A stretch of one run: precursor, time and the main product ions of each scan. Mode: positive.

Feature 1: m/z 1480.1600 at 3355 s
mz,intensity
718.820,95
719.792,100
720.780,27
732.820,10
733.814,12
734.842,8
735.772,4
744.847,7
745.799,7
760.808,64
761.852,75
762.823,17
774.835,14
775.868,15
943.859,9
944.952,12
1420.387,8

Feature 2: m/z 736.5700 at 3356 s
mz,intensity
184.074,100
185.077,25
186.078,10

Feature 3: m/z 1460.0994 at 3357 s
mz,intensity
716.803,5
719.954,8
760.844,41
761.946,51
884.912,100

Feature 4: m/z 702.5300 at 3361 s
mz,intensity
390.457,64
391.438,100
392.447,73
683.892,10
684.876,34

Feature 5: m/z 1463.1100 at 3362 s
mz,intensity
308.216,12
718.775,5
719.883,6
734.022,5
744.907,19
745.936,15
760.848,10
761.959,10
762.853,8
884.846,68
885.803,100
886.907,46
944.084,17
1403.547,5

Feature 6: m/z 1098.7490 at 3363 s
mz,intensity
594.857,16
612.754,100
774.812,26
936.302,6
936.926,32

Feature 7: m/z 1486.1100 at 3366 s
mz,intensity
340.361,8
622.089,8
718.976,9
742.777,28
744.900,25
761.003,25
761.948,100
762.853,30
764.041,11
768.895,18
783.807,19
785.038,22
785.889,15
786.910,16
885.207,9
925.752,9
932.151,12
1264.252,10
1332.475,10
1412.655,10
1427.471,18
1468.477,14

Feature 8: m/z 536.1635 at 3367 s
mz,intensity
149.045,48
167.056,18
221.085,10
223.064,10
239.095,7
281.052,53
299.062,100
341.018,7
344.977,21
359.029,16
415.037,43

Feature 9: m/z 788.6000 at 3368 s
mz,intensity
184.130,100
185.176,21
186.143,15

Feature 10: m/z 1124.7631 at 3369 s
mz,intensity
307.207,31
374.251,8
396.471,20
441.661,18
483.347,9
562.619,26
610.023,10
626.761,8
638.885,100
665.879,18
680.749,8
764.967,13
768.454,9
821.639,10
963.049,45
981.885,19
1015.321,12
1076.163,10
1089.082,9
1106.502,34
1107.327,34
1108.246,20

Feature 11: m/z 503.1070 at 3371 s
mz,intensity
149.045,100
167.055,35
221.084,18
239.095,10
281.051,51
299.062,89
326.967,7
341.018,10
344.977,53
359.028,25
415.036,44

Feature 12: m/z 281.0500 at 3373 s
mz,intensity
117.872,12
150.047,10
206.221,100
235.866,45
238.294,28
255.192,16
268.033,17
272.920,22

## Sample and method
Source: Homo sapiens
Mass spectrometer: LTQ Orbitrap Velos
Preparation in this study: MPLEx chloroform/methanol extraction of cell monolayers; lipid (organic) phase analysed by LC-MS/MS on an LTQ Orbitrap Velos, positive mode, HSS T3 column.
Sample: material: primary human airway epithelial cells; method: lipidomics LC-MS/MS positive mode, HSS T3 column, LTQ Orbitrap Velos; treatment: mock infection; time: 24 h
Title: Primary human airway epithelial cells lipidome response to an icMERS coronavirus MHAE003
